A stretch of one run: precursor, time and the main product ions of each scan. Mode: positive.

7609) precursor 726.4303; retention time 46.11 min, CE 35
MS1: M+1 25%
strong (>30%): 673.0457
medium (5-30%): 367.0577 301.0753 234.9878 631.1170 322.9505 278.9885 302.0933 410.9719
weak (<5%): 455.0167 499.0375 640.2501

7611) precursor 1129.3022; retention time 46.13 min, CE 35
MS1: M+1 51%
strong (>30%): 953.1169
medium (5-30%): 983.5613 967.5177 1111.5239

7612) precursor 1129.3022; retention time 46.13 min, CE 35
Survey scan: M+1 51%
strong (>30%): 1111.3091 505.9599 907.4165 687.2987 1009.2811 647.4836 1085.1147 999.9604 1093.6121 1098.2810 553.5664 1080.4473 600.3994 666.9158 792.3542 967.1118 733.5280 1112.4619 794.9485 395.0992 646.3608
medium (5-30%): 843.3503 881.7207 983.4373 1066.5741 974.9355

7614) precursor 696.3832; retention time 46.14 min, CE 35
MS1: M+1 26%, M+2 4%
strong (>30%): 643.0090
medium (5-30%): 642.3869 234.9555 278.8994 678.3001 248.9398 336.9200 292.9647 334.9278 322.9478 380.9776 615.0921 367.0331 601.0204
weak (<5%): 203.0520 511.0187 246.9897 204.9706 468.9902 466.9273 379.1222 320.9333 424.9556 422.9645 598.8309 554.5815 512.8737 233.0420

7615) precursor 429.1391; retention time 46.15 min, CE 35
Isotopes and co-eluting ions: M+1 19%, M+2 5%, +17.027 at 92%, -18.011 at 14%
strong (>30%): 393.1073 411.2829 204.9811 275.2734 246.9764 223.1378
medium (5-30%): 410.3412 173.1586 243.1304 303.2075 262.2147 267.1055 307.1059 381.3848 177.0811 147.0818 347.4075 369.3012 201.1472 402.2245 235.0892 285.0298 374.2299 209.0462 202.9193 261.2216 415.4683 207.1157

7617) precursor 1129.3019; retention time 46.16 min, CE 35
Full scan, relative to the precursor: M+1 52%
strong (>30%): 725.3737 593.2188

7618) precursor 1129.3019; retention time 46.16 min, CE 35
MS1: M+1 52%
strong (>30%): 991.2988 1112.3254 647.7181 954.3730 966.8961 530.7047 1094.8159
medium (5-30%): 889.5682 794.4028 412.3352 621.2355 907.8169 657.4412 1111.4634 967.9370 641.1287 629.5802 793.1664 561.6145 456.9738 586.1438

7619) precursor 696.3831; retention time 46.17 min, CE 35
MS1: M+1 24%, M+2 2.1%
strong (>30%): 642.9888
medium (5-30%): 235.0247 642.2549 278.8815 678.2344 249.0582 293.1104 337.0955 381.0084 322.8384 335.0005 601.0435 510.9154
weak (<5%): 555.0565 366.9810 203.0942 614.9995 466.9379 365.2137 422.9891 378.9990 321.0642 425.2013 247.1605 233.0844 468.9948 513.1056 277.0767

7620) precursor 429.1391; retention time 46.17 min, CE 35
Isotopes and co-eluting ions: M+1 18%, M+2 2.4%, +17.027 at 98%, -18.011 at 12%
strong (>30%): 411.0802 223.1258 247.1976 341.2579 392.9086 145.1355 211.0602 289.1256 205.1841
medium (5-30%): 307.2065 333.2349 253.2337 399.9542 180.9913 244.9514 246.2692 409.8992 270.1661 382.3818 213.1365 414.1977 173.1232 393.9121 325.3082 358.2365 302.9461 332.3871 427.4086

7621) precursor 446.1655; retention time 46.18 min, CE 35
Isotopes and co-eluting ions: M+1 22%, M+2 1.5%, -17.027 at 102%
strong (>30%): 428.9903 393.0339 205.0638 247.0437
medium (5-30%): 289.1135 410.9325 223.0445 181.0869 428.2434 173.0315 375.1586 270.9362 188.9707 410.2968 357.0461
weak (<5%): 231.0757 145.1555 414.2785

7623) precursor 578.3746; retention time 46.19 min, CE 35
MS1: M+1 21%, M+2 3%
strong (>30%): 561.1651
weak (<5%): 309.0468 265.0643 517.2563 473.3799 177.0476 353.0438 221.1169 397.0966

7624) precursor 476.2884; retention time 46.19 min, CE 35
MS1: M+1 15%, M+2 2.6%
strong (>30%): 440.9675
medium (5-30%): 234.9758
weak (<5%): 278.9514 191.0390 322.9035 399.0265 147.0471

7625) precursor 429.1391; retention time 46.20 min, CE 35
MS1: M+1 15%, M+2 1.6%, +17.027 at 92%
strong (>30%): 393.1354 205.0254 410.9361 173.0442 246.8372
medium (5-30%): 387.2697 368.1414 289.0787 222.9903 217.1349 296.7123 371.1035 401.1281 340.9117 369.3681 356.6972 307.1094 365.1552 238.8304 324.8763 189.1233 340.0165 402.2372 395.3927 178.9718
weak (<5%): 275.2336 349.2072 398.9481

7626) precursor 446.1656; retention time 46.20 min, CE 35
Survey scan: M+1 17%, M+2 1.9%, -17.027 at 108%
strong (>30%): 429.0318 392.9613 205.0449 247.0337 410.7245
medium (5-30%): 223.1031 181.0384 289.1088 173.0875 428.3565 231.0463 271.3181 411.3801
weak (<5%): 374.8267 384.4644 266.0833 367.3633 149.0357 188.9881

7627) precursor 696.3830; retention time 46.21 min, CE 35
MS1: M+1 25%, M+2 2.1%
strong (>30%): 643.0436
medium (5-30%): 642.3563 235.0117 678.2862 278.9828 248.9523 336.9543 323.0948 600.9523 615.0175 381.0569 293.0685
weak (<5%): 555.0362 366.9461 335.0214 466.9435 644.1126 379.0744 425.1505 510.8973 317.2571 247.0182 321.1140 203.0890 598.9576 411.0060 365.1862 204.9521

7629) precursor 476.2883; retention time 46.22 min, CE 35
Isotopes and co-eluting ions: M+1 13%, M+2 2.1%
strong (>30%): 440.9743
medium (5-30%): 234.9900
weak (<5%): 147.0546 323.0076 191.0591 279.1302 398.9760 223.0215

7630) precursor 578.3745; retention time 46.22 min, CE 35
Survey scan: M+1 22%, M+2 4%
strong (>30%): 561.1264
weak (<5%): 309.1858 517.2571 265.0379 353.1127 473.2874 177.0291 221.1316

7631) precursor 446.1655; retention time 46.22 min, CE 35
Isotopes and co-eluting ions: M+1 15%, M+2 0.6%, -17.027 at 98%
strong (>30%): 429.0866 393.0002 204.9614 428.4861 247.1920 410.9598 289.1239 223.1328
medium (5-30%): 181.0895 173.0032 375.0363 271.2050 427.6790 147.1559
weak (<5%): 357.0777 188.9800 239.0462 257.1791 419.0076 374.1840 347.3948

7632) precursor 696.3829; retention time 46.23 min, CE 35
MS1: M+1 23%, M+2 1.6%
strong (>30%): 643.0542
medium (5-30%): 642.4512 235.0595 278.9643 678.3081 644.0093 249.0323 323.0325 614.9575 336.9845 293.0344 600.9234
weak (<5%): 367.0391 381.0737 554.9135 335.0071 510.9247 599.0206 203.0093 378.8972 321.0420 247.0544 403.2771 317.1940 425.0654 365.1630 204.9330 422.9181

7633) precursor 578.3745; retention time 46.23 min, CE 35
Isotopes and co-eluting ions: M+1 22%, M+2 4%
strong (>30%): 561.1436
medium (5-30%): 562.1615
weak (<5%): 265.0522 309.0989 353.0437 473.2448 517.1641 220.9961

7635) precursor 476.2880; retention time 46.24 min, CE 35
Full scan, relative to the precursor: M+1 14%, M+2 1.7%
strong (>30%): 440.9655
medium (5-30%): 235.0670
weak (<5%): 279.0586 190.9691 146.9569 323.1543 398.9656 222.9975

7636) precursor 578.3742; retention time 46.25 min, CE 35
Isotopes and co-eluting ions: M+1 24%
strong (>30%): 561.1653
weak (<5%): 309.0971 265.0177 353.0833 473.2543 177.0388 221.0478 517.2886

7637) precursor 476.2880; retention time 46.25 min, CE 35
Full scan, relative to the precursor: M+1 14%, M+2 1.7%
strong (>30%): 441.9330
weak (<5%): 236.0710 234.9713 324.0214 278.9901

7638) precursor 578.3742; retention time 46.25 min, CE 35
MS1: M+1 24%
strong (>30%): 561.1912
medium (5-30%): 562.1934
weak (<5%): 309.0806 517.2439 353.1977 473.2194 264.9848 177.1092

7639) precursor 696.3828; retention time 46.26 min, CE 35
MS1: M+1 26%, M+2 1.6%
strong (>30%): 643.0080
medium (5-30%): 642.2574 234.9325 678.3062 278.9312 322.9471 614.9920 337.1241 644.0799 293.0544 249.0201
weak (<5%): 381.0115 366.9819 554.9626 335.1703 600.9488 317.1434 202.9830 424.9976 321.1004 247.0538 598.9243 403.2712 467.0682 277.1068 511.1199

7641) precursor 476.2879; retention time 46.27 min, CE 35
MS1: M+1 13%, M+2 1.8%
strong (>30%): 442.0885 441.4419
weak (<5%): 236.0200 399.9925 280.1349 235.0486 147.0824 324.0844 279.1217

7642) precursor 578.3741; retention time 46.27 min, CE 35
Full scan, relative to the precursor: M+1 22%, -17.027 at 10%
strong (>30%): 561.1754 562.2498
weak (<5%): 309.1066 353.1205 517.1772 264.9850 220.9851 473.1667 177.1321

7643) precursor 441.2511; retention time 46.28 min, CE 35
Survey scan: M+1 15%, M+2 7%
strong (>30%): 397.2739 147.0341 235.0151 423.2721 191.0666
medium (5-30%): 279.0382 188.9172 355.3368 205.0661 395.1771 178.8761 295.1461 232.9349 276.9836 223.0716 365.1322 251.2284
weak (<5%): 322.6752 409.1291 379.3675 398.9833 315.1776 288.9431 313.0743 424.2570 221.1008 317.9371 226.9636

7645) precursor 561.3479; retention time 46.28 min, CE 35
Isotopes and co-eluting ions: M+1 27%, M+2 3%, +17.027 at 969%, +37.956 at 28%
strong (>30%): 264.9565 177.0046 221.0041 517.2021 309.1068 473.2747 542.9036 353.0934 397.1705 429.1814 322.8668
medium (5-30%): 234.8448 191.0408 174.9720 385.1540 366.8629 341.0933 297.1747 441.3017 454.9799 219.1866 266.7975 525.1512 279.1238 310.9263 223.1138 516.4805 253.2490

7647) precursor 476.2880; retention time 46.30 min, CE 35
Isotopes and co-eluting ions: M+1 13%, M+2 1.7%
strong (>30%): 442.0600
medium (5-30%): 441.4044
weak (<5%): 235.2638 400.0110 279.9834 324.0764 236.0576

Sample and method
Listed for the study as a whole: Petroselinum crispum, blank sample
Mass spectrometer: LTQ-FT (Thermo Fisher Scientific)
Run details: tissue: shoot; cultivar: Paramount; treatment: greenhouse grown, 15N labeled; organism: Petroselinum crispum
Project: LC-MS analysis of parsley
